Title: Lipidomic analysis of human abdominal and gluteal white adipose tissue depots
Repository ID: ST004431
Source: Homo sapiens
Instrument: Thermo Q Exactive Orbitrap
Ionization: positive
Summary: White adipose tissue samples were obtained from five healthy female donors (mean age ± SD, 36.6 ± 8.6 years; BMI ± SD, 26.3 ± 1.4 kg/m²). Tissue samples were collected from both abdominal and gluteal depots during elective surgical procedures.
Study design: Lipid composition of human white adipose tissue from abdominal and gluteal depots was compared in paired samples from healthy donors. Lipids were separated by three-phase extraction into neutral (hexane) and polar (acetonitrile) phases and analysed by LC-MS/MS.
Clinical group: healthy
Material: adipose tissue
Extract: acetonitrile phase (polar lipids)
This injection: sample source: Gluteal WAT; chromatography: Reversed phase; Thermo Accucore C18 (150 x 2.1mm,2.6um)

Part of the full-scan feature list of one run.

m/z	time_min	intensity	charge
469.3934	9.16	6.9e4	-
370.1290	9.16	6.9e4	-
464.8951	9.16	5.6e4	-
924.2711	9.20	5.1e5	1
628.5526	9.20	1.5e5	-
765.5290	9.20	1.2e5	-
738.5081	9.24	3.3e5	-
634.8772	9.24	1.3e5	-
267.1721	9.24	9.4e4	-
373.2956	9.24	6.9e4	-
880.5920	9.29	5.7e5	1
858.5270	9.29	3.1e5	1
885.5479	9.29	1.8e5	-
269.2480	9.33	8.4e4	-
715.5761	9.38	4.6e5	-
854.5687	9.38	4.6e5	1
794.5696	9.38	4.4e5	-
1024.6785	9.38	4.1e5	1
343.2955	9.38	3.2e5	-
792.5507	9.38	3.2e5	-
1067.5043	9.38	3.2e5	-
1016.5066	9.38	2.7e5	-
719.5710	9.38	2.6e5	-
266.1729	9.38	2.5e5	-
341.3056	9.38	2.1e5	-
989.4874	9.38	1.9e5	-
449.3605	9.38	1.9e5	-
955.7578	9.38	1.8e5	-
858.6018	9.38	1.8e5	-
659.2878	9.38	1.2e5	-
371.3271	9.38	1.1e5	-
682.5992	9.38	9.8e4	-
866.7803	9.38	9.7e4	-
255.1596	9.38	9.7e4	-
257.0997	9.38	8.9e4	-
270.2148	9.38	8.5e4	-
892.7966	9.38	7.7e4	-
610.5778	9.38	7.5e4	-
342.3736	9.38	7.3e4	-
645.4738	9.38	6.6e4	-
558.4733	9.42	4.5e5	1
640.5880	9.42	4.2e5	1
383.3157	9.42	4.1e5	-
440.4465	9.42	2.7e5	-
559.4339	9.42	2.0e5	-
277.1287	9.42	1.2e5	-
626.5363	9.42	1.1e5	-
586.5048	9.42	1.0e5	-
288.2538	9.42	9.9e4	-
328.0819	9.42	9.9e4	-
285.2428	9.42	8.3e4	-
287.1488	9.42	7.5e4	-
719.4253	9.42	7.3e4	-
362.2904	9.42	7.0e4	-
411.1726	9.42	6.8e4	-
860.5951	9.42	6.8e4	-
448.3514	9.42	6.4e4	-
268.1993	9.42	6.2e4	-
328.3212	9.42	5.9e4	-
592.4580	9.47	5.1e5	-
577.5194	9.47	2.9e5	1
585.3561	9.47	2.8e5	-
376.3062	9.47	1.2e5	-
433.3677	9.47	1.2e5	-
806.4927	9.51	4.3e5	1
828.4748	9.51	1.7e5	-
410.4360	9.51	9.4e4	-
356.9098	9.51	7.4e4	-
315.2533	9.51	6.3e4	-
308.2800	9.51	6.1e4	-
786.5420	9.56	5.0e5	-
716.5565	9.56	4.1e5	1
437.8757	9.56	1.1e5	-
787.6038	9.56	7.7e4	-
593.9448	9.56	7.1e4	-
856.5080	9.60	4.2e5	-
860.5415	9.60	2.4e5	-
466.4624	9.60	1.2e5	-
314.1473	9.60	9.7e4	-
624.8479	9.60	8.7e4	-
504.8602	9.60	6.9e4	-
445.3681	9.65	3.2e5	-
251.0006	9.65	6.5e4	-
846.5404	9.74	5.4e5	1
702.5411	9.74	3.7e5	-
814.5731	9.74	3.6e5	-
774.5427	9.74	3.6e5	1
862.6248	9.74	2.6e5	-
915.5438	9.74	2.3e5	-
281.2480	9.74	1.8e5	-
778.5726	9.78	6.1e5	1
898.5538	9.78	5.6e5	1
889.5290	9.78	5.2e5	-
754.0584	9.78	4.8e5	-
854.4892	9.78	4.5e5	1
727.0379	9.78	4.2e5	-
739.5964	9.78	4.1e5	-
603.5349	9.78	3.8e5	-
818.0598	9.78	3.3e5	-
940.5255	9.78	3.0e5	1
863.5124	9.78	2.8e5	-
828.6164	9.78	2.4e5	-
814.4946	9.78	2.1e5	-
789.6243	9.78	1.8e5	-
344.2285	9.78	1.7e5	-
518.4321	9.78	1.6e5	-
922.4799	9.78	1.4e5	-
309.2061	9.78	1.4e5	-
907.4990	9.78	1.4e5	-
773.5466	9.78	1.3e5	-
281.1748	9.78	1.1e5	-
729.0546	9.83	4.8e5	-
769.0516	9.83	4.7e5	-
861.5325	9.83	4.7e5	-
782.4728	9.83	4.2e5	-
492.4775	9.83	2.6e5	-
742.0285	9.83	2.5e5	-
744.0457	9.83	2.3e5	-
862.5066	9.83	2.2e5	-
929.5192	9.83	2.2e5	-
771.6188	9.83	1.9e5	-
822.7542	9.83	1.8e5	-
760.0510	9.83	1.6e5	-
845.5063	9.83	1.5e5	-
293.1964	9.83	1.3e5	-
744.5817	9.83	9.7e4	-
510.4886	9.87	4.3e5	-
856.5808	9.87	3.6e5	1
812.4933	9.87	2.7e5	-
263.2374	9.87	1.2e5	-
890.5152	9.92	2.6e5	-
629.5527	9.92	2.3e5	-
800.5560	9.92	2.0e5	-
784.6445	9.96	5.5e5	-
806.0621	9.96	5.2e5	-
518.4936	9.96	5.1e5	-
942.5428	9.96	2.9e5	1
767.0656	9.96	2.4e5	-
807.0668	10.01	5.8e5	-
891.5465	10.01	4.6e5	1
813.5608	10.01	3.4e5	-
742.0625	10.01	2.4e5	-
768.0458	10.05	5.9e5	-
717.5266	10.05	5.4e5	-
864.5184	10.05	5.3e5	-
771.0660	10.05	4.7e5	-
1159.3331	10.05	4.4e5	2
1172.3397	10.05	4.0e5	-
522.5982	10.05	4.0e5	1
900.5048	10.05	3.8e5	1
878.5211	10.05	3.5e5	-
757.0528	10.05	3.2e5	-
802.5605	10.05	2.2e5	-
1052.5010	10.05	2.1e5	-
881.5016	10.05	2.0e5	-
757.9028	10.05	1.5e5	-
285.2062	10.05	1.4e5	-
842.5252	10.05	1.2e5	-
433.3323	10.05	1.2e5	-
860.5358	10.05	1.1e5	-
363.2928	10.05	9.8e4	-
758.6830	10.09	5.6e5	1
984.5136	10.09	4.1e5	1
858.5217	10.09	3.5e5	-
815.0434	10.09	2.6e5	-
789.0402	10.09	2.5e5	-
283.1752	10.09	1.5e5	-
453.3257	10.09	1.4e5	-
923.4853	10.09	1.2e5	-
377.3263	10.09	1.2e5	-
275.2582	10.09	1.1e5	-
784.4870	10.14	4.1e5	-
712.4913	10.14	2.1e5	-
586.5414	10.14	1.4e5	-
362.2901	10.14	9.9e4	-
314.2770	10.14	8.9e4	-
300.2168	10.14	8.7e4	-
818.5668	10.18	4.1e5	-
999.2925	10.18	3.6e5	-
756.5912	10.18	3.5e5	1
566.8891	10.18	1.6e5	-
265.1803	10.18	1.1e5	-
521.3820	10.23	4.6e5	1
700.5748	10.23	3.0e5	-
519.4393	10.23	1.4e5	-
389.2542	10.23	1.4e5	-
385.2102	10.23	1.4e5	-
593.9449	10.23	1.1e5	-
786.5010	10.27	1.9e5	-
900.5693	10.27	1.7e5	-
353.2690	10.27	1.1e5	-
956.7598	10.27	1.0e5	-
764.5201	10.32	6.0e5	1
502.4112	10.32	1.2e5	-
942.7057	10.32	1.1e5	-
351.0995	10.32	1.0e5	-
778.0739	10.36	6.3e5	1
882.5592	10.36	2.9e5	1
760.4882	10.36	2.6e5	-
792.4916	10.36	2.4e5	-
